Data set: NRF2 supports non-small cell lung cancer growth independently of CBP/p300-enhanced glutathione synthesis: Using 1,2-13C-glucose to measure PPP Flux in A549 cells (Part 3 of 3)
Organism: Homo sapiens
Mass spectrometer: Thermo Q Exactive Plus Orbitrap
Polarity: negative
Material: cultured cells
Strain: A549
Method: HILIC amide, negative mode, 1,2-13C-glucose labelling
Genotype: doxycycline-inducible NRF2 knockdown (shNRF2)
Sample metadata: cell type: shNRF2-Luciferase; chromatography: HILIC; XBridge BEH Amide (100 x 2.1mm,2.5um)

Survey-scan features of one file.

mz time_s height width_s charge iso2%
70.945 181 1.1e6 24 - -
72.942 181 8.9e5 2 - -
130.041 181 4.0e5 3 - -
148.006 182 6.6e5 3 - -
78.958 182 3.4e6 1 - -
132.945 182 2.4e6 1 - -
174.946 182 1.1e6 1 - -
134.942 182 7.6e5 1 - -
181.050 182 8.7e5 9 - -
252.088 182 5.1e5 7 - -
178.017 182 3.8e5 51 - -
168.024 182 1.0e6 61 - -
166.017 183 2.9e6 48 - -
261.055 183 1.5e6 3 1 9
232.924 183 4.5e5 49 - -
130.041 183 4.3e5 1 - -
187.061 184 1.5e6 3 1 -
61.987 184 1.2e6 1 - -
70.945 184 1.2e6 3 - -
130.041 184 4.4e5 2 - -
275.124 185 3.6e5 21 1 -
60.016 186 1.7e6 2 - -
183.015 186 6.6e5 3 - -
60.016 186 2.0e6 5 - -
274.132 186 1.0e6 28 1 -
132.945 186 6.5e5 2 - -
174.946 186 6.2e5 3 - -
130.041 188 5.3e5 2 - -
526.350 188 2.6e6 3 1 6
134.073 188 9.1e5 3 - -
174.045 188 8.3e5 2 1 71
280.132 188 8.0e5 3 1 39
178.063 188 7.1e5 3 1 36
215.032 188 6.4e5 14 1 37
101.060 188 5.8e5 4 - -
316.109 188 8.0e5 3 1 66
112.998 188 7.5e5 26 - -
241.119 188 3.4e5 3 - -
387.250 189 9.9e5 2 1 -
99.925 189 8.0e5 27 - -
72.942 189 1.1e6 14 - -
158.081 190 6.4e5 3 - -
224.067 190 1.5e6 7 - -
258.055 191 4.7e6 4 1 10
130.041 191 7.1e5 5 - -
129.038 192 6.0e5 14 - -
124.990 193 9.7e5 17 - -
103.039 193 7.0e5 5 - -
128.891 193 3.5e5 8 - -
130.041 193 7.8e5 3 - -
172.957 193 5.5e5 39 - -
117.018 193 1.1e6 12 - -
89.023 194 4.3e6 1 - -
187.097 194 1.8e6 3 1 -
259.112 194 3.5e6 3 1 5
233.060 194 4.6e5 3 - -
171.023 194 3.8e5 3 - -
124.990 194 4.9e6 2 - -
145.013 194 4.5e6 1 - -
116.034 194 7.1e5 14 - -
164.029 194 5.4e5 2 - -
79.956 194 4.3e5 2 - -
96.921 195 5.0e6 17 - -
265.030 195 3.5e6 1 - -
263.023 195 3.0e6 1 - -
148.990 195 1.8e6 2 - -
177.022 195 1.4e6 2 - -
246.135 195 1.1e6 3 - -
267.036 195 1.1e6 1 - -
173.045 195 1.0e6 3 - -
228.975 195 8.7e5 2 - -
208.061 195 8.6e5 3 - -
130.050 195 6.9e5 19 - -
129.018 195 6.5e5 3 - -
241.119 195 6.2e5 3 - -
76.011 195 5.0e5 2 - -
329.028 195 4.8e5 2 - -
100.003 195 4.1e5 1 - -
316.133 195 3.5e5 3 - -
159.029 195 3.6e6 2 - -
70.029 195 3.1e6 2 - -
227.067 195 2.9e6 2 1 7
100.039 195 2.6e6 2 - -
175.024 195 2.4e6 2 - -
125.000 195 2.3e6 2 - -
200.039 195 2.0e6 2 - -
120.011 195 1.9e6 2 - -
75.007 195 1.7e6 3 - -
127.007 195 1.6e6 2 - -
115.020 195 1.6e6 2 - -
218.103 195 1.5e6 2 1 -
150.997 195 1.4e6 2 - -
162.022 195 1.4e6 2 - -
192.033 195 1.0e6 2 - -
131.034 195 9.5e5 2 - -
126.997 195 9.0e5 1 - -
220.110 195 7.9e5 2 - -
327.021 195 7.9e5 2 - -
209.961 195 7.2e5 2 - -
122.984 195 6.5e5 1 - -
